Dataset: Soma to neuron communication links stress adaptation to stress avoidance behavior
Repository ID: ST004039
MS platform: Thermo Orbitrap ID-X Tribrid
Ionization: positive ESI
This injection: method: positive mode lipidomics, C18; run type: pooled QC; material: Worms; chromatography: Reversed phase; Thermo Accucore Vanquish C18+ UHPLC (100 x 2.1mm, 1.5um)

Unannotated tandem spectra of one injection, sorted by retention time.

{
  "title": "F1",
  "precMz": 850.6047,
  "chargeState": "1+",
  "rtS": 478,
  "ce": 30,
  "peaks": [[667.473,30],[553.346,15],[184.073,100],[156.920,16],[146.982,25],[146.087,14],[143.875,18]]
}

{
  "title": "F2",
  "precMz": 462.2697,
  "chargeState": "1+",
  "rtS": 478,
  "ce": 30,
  "peaks": [[412.045,100],[93.327,98],[91.417,97],[64.668,87]]
}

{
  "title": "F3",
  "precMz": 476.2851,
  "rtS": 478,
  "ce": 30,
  "peaks": [[407.112,100],[303.063,83],[239.607,80],[177.554,76],[132.746,82],[126.514,80],[80.917,90]]
}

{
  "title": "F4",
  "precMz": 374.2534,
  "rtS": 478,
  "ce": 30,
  "peaks": [[194.940,94],[180.573,99],[177.400,91],[137.877,100],[86.762,98],[60.481,99]]
}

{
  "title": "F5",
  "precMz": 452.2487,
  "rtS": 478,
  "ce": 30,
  "peaks": [[241.878,83],[133.085,100],[91.878,80]]
}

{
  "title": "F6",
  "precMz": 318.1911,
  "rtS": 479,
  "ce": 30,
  "peaks": [[115.075,73],[101.059,65],[99.044,72],[97.065,100],[74.952,53]]
}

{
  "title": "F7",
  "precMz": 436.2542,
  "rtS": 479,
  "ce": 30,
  "peaks": [[308.940,67],[149.024,100],[113.885,65],[55.942,82]]
}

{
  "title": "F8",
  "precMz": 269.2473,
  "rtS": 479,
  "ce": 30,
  "peaks": [[151.397,95],[95.320,100]]
}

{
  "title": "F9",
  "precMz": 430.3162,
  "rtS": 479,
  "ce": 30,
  "peaks": [[400.000,90],[385.675,93],[301.139,85],[253.261,100]]
}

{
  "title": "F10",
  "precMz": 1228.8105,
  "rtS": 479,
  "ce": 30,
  "peaks": [[1221.306,6],[867.959,6],[827.534,9],[826.535,27],[768.470,11],[767.460,25],[644.476,30],[643.469,100],[643.344,5],[621.499,6],[569.450,6],[168.982,6],[146.982,41]]
}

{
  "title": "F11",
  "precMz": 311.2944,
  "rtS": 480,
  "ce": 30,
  "peaks": [[297.705,80],[228.203,86],[192.212,73],[109.101,100],[99.012,85],[67.925,73]]
}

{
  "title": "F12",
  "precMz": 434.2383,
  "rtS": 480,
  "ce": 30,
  "peaks": [[207.819,91],[114.923,94],[106.877,100],[94.007,87]]
}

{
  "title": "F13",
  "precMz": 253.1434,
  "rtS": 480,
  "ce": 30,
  "peaks": [[97.065,100],[73.898,97]]
}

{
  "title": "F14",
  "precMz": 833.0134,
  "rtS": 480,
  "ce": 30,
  "peaks": [[186.078,8],[185.077,23],[184.073,100]]
}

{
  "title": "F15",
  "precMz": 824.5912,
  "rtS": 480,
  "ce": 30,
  "peaks": [[580.034,3],[525.316,4],[524.312,7],[185.076,4],[184.073,100],[177.029,3]]
}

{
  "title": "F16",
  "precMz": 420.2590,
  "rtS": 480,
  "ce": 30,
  "peaks": [[323.670,84],[216.502,72],[197.237,79],[83.787,85],[79.275,100],[78.680,95],[52.738,94]]
}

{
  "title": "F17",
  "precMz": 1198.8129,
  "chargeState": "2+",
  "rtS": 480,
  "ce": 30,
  "peaks": [[827.545,10],[826.543,15],[804.558,6],[789.521,6],[788.526,12],[767.466,14],[729.437,9],[643.472,21],[605.458,12],[525.322,9],[524.315,13],[502.329,5],[464.315,5],[204.671,6],[184.073,100]]
}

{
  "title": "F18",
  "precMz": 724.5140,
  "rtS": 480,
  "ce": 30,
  "peaks": [[635.995,41],[456.003,41],[211.884,41],[119.085,100]]
}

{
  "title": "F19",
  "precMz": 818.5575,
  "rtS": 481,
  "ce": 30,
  "peaks": [[186.078,5],[185.077,18],[184.073,100],[184.052,6],[86.097,4]]
}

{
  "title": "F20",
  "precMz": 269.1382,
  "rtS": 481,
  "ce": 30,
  "peaks": [[208.631,100],[145.961,91],[81.123,96],[54.741,88]]
}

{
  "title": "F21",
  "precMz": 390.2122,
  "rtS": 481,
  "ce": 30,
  "peaks": [[373.233,14],[301.025,14],[149.023,100],[95.098,13],[95.050,15],[83.065,14]]
}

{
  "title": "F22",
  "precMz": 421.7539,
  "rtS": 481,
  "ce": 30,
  "peaks": [[351.685,57],[341.180,100],[54.407,47]]
}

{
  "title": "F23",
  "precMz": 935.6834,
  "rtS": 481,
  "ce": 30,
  "peaks": [[293.117,9],[184.073,100],[165.913,9]]
}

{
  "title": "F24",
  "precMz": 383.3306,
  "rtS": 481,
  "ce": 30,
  "peaks": [[383.330,100],[327.160,27],[251.910,27],[164.127,22]]
}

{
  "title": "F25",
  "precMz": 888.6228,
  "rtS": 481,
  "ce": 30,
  "peaks": [[525.323,9],[422.132,10],[285.138,9],[184.073,100]]
}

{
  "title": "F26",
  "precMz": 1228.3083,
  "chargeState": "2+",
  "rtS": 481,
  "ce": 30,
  "peaks": [[2317.955,9],[2261.857,10],[827.546,22],[826.540,66],[767.466,45],[644.475,24],[643.469,100],[621.490,10],[524.312,11],[480.053,10],[312.047,8],[270.861,9],[269.672,8]]
}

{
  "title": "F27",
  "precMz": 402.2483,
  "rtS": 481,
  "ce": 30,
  "peaks": [[306.856,86],[237.677,85],[234.503,82],[195.523,90],[162.650,84],[153.551,79],[140.520,95],[95.242,89],[81.601,85],[79.445,100],[65.909,92],[56.966,76],[52.679,74]]
}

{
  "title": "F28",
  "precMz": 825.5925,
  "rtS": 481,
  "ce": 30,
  "peaks": [[767.458,21],[643.469,100],[621.486,7],[487.224,4],[337.273,4],[184.073,24],[146.982,43]]
}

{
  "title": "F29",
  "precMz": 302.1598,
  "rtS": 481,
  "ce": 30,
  "peaks": [[221.175,100],[178.397,79],[150.864,93],[127.962,90],[106.536,83],[93.350,88],[52.608,88]]
}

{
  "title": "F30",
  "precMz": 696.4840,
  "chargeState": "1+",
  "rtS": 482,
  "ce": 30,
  "peaks": [[663.381,30],[661.445,54],[299.346,30],[210.065,34],[180.798,31],[119.086,100]]
}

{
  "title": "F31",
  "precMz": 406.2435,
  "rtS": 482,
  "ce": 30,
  "peaks": [[286.873,100],[259.305,90],[121.539,96],[64.320,88]]
}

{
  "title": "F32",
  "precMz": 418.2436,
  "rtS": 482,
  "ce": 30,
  "peaks": [[301.174,94],[266.083,96],[204.098,95],[147.162,100]]
}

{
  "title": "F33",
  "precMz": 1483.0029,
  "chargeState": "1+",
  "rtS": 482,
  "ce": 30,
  "peaks": [[767.539,4],[716.524,5],[185.077,4],[184.073,100]]
}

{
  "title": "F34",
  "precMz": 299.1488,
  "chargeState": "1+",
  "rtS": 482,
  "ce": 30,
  "peaks": [[113.619,100],[104.749,98],[76.667,97],[71.999,90],[62.555,95],[56.954,99]]
}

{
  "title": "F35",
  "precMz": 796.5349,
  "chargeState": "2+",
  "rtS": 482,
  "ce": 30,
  "peaks": [[788.520,8],[644.476,5],[643.471,10],[605.453,15],[524.313,12],[195.084,5],[185.077,7],[184.073,100],[177.641,5]]
}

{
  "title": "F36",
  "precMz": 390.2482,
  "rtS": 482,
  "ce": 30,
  "peaks": [[333.042,22],[149.023,100],[147.046,17],[71.086,21],[55.928,17]]
}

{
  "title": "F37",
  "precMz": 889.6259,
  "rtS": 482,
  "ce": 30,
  "peaks": [[868.158,21],[184.074,100],[159.999,15],[127.583,14]]
}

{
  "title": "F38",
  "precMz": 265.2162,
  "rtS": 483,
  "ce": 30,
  "peaks": [[206.159,100],[94.980,91],[54.740,96]]
}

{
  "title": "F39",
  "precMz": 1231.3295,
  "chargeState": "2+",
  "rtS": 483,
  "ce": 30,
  "peaks": [[1215.979,17],[826.536,19],[534.209,17],[198.091,20],[184.073,100],[173.164,16]]
}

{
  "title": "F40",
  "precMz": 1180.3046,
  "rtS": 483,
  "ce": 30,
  "peaks": [[1028.707,19],[822.445,15],[747.105,16],[605.442,21],[456.225,16],[392.172,18],[337.942,20],[283.072,20],[184.073,100],[130.930,19]]
}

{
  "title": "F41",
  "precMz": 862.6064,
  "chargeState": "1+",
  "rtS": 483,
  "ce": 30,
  "peaks": [[804.553,5],[184.073,100]]
}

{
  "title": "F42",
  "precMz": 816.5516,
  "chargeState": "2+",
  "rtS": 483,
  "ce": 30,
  "peaks": [[816.558,3],[184.073,100]]
}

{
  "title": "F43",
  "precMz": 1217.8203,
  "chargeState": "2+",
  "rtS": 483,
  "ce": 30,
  "peaks": [[827.538,13],[826.531,26],[804.555,11],[768.456,9],[767.464,11],[644.477,12],[643.470,32],[615.897,6],[525.323,5],[524.314,19],[503.469,5],[502.328,9],[208.465,5],[185.078,7],[184.073,100]]
}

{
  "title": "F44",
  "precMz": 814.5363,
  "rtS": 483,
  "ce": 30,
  "peaks": [[631.472,8],[568.124,6],[524.315,15],[464.310,7],[396.476,5],[316.090,6],[184.073,100],[146.982,7],[125.000,7],[86.097,13]]
}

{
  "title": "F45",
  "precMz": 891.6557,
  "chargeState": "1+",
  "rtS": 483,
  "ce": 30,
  "peaks": [[571.948,43],[506.892,50],[261.071,45],[184.074,100],[167.953,46],[100.876,43]]
}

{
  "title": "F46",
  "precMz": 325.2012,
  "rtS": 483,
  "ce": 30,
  "peaks": [[85.621,97],[59.730,100]]
}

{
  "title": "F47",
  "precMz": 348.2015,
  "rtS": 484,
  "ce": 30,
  "peaks": [[339.145,95],[317.508,91],[225.675,88],[199.389,81],[147.097,75],[146.344,85],[128.482,100],[73.809,71],[62.772,79],[61.694,94],[61.420,71],[57.619,74]]
}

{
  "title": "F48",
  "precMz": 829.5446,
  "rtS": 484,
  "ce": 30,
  "peaks": [[184.073,100]]
}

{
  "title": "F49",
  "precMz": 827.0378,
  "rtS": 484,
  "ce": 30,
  "peaks": [[768.464,13],[767.461,23],[644.473,48],[643.470,100],[622.491,3],[621.488,10],[487.222,5],[337.274,6],[184.073,10],[146.982,71]]
}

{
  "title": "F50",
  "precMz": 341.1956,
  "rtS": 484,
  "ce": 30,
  "peaks": [[239.128,95],[217.831,89],[151.975,100],[119.913,93]]
}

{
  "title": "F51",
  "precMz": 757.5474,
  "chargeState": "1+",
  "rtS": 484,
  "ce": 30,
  "peaks": [[617.514,91],[375.294,31],[277.215,41],[257.274,35],[217.790,38],[185.077,38],[184.073,100]]
}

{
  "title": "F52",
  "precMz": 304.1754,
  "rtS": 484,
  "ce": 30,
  "peaks": [[157.735,89],[113.059,85],[85.396,81],[84.761,100],[58.404,77]]
}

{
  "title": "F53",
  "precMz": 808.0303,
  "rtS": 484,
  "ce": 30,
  "peaks": [[187.081,3],[186.078,26],[185.077,35],[184.073,100],[86.096,5]]
}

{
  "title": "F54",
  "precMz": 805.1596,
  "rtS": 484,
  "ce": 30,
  "peaks": [[185.077,4],[184.073,100],[86.096,3]]
}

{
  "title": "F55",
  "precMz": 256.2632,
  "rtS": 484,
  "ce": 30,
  "peaks": [[256.263,100],[250.547,18],[116.704,22],[113.114,19],[81.794,20],[71.868,20],[66.435,18],[64.620,23]]
}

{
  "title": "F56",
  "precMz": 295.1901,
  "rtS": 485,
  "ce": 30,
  "peaks": [[168.903,100],[146.206,76],[62.955,79]]
}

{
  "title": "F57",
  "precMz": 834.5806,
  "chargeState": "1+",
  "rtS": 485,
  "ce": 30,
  "peaks": [[652.370,11],[255.250,10],[234.094,9],[186.078,30],[185.077,33],[184.073,100]]
}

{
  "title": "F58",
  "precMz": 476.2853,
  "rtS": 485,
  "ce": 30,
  "peaks": [[247.088,100],[168.333,92],[106.667,92],[62.371,85]]
}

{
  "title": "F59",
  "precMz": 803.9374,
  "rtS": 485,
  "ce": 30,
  "peaks": [[184.073,100]]
}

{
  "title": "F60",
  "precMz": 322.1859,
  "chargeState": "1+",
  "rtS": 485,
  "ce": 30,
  "peaks": [[229.248,93],[216.224,100],[131.886,94],[57.923,84]]
}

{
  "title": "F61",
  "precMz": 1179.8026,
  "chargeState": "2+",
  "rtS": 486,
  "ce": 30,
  "peaks": [[826.522,8],[789.529,8],[788.517,15],[730.448,9],[729.452,12],[645.326,6],[643.466,12],[606.459,7],[605.456,19],[524.316,17],[499.247,6],[464.318,10],[424.775,5],[184.073,100]]
}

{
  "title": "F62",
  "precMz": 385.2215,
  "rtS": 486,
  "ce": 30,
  "peaks": [[123.080,65],[109.065,100],[97.065,98]]
}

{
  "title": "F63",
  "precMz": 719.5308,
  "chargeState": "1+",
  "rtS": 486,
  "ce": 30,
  "peaks": [[631.895,9],[186.077,17],[185.077,38],[184.073,100]]
}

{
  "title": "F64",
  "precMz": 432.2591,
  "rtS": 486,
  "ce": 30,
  "peaks": [[354.142,84],[188.839,100],[100.093,82]]
}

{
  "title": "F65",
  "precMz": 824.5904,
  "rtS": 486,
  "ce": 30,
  "peaks": [[766.537,6],[184.073,100]]
}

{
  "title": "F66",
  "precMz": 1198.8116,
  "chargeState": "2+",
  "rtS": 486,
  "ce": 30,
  "peaks": [[1852.306,7],[1587.446,7],[1176.361,7],[826.533,10],[805.553,9],[788.521,11],[767.458,9],[643.471,25],[605.457,13],[537.763,7],[524.316,23],[515.149,7],[514.313,7],[276.957,7],[184.073,100]]
}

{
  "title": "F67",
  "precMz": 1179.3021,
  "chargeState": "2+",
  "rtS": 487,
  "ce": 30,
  "peaks": [[1847.667,10],[1058.133,10],[826.532,12],[788.528,15],[766.543,11],[729.452,14],[643.468,14],[605.457,24],[561.553,9],[524.316,20],[464.313,9],[343.745,8],[268.083,8],[184.073,100]]
}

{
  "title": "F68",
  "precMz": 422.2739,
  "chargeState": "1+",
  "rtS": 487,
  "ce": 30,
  "peaks": [[341.178,100],[340.579,82],[182.695,74],[163.132,72],[100.536,71],[95.572,74],[51.697,76]]
}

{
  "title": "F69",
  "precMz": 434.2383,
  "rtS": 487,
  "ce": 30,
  "peaks": [[241.632,94],[156.190,96],[149.603,97],[64.208,96],[60.095,100]]
}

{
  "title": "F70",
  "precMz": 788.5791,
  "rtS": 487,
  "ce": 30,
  "peaks": [[729.447,33],[606.457,10],[605.454,100],[583.472,10],[487.218,4],[299.258,6],[184.073,9],[146.982,55],[86.096,18]]
}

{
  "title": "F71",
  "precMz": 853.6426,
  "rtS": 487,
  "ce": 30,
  "peaks": [[794.477,18],[670.489,100],[234.979,13],[184.073,75],[146.982,62]]
}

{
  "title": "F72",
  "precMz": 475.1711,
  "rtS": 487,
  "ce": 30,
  "peaks": [[363.175,100],[137.838,66],[115.002,69],[62.086,67]]
}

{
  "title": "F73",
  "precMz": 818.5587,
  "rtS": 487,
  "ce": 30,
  "peaks": [[222.015,6],[186.079,6],[185.077,21],[184.073,100],[125.000,3],[86.096,8]]
}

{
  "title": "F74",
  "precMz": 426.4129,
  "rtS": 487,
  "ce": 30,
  "peaks": [[190.666,82],[128.470,80],[120.719,82],[101.840,100],[81.895,89],[64.511,80],[58.571,82]]
}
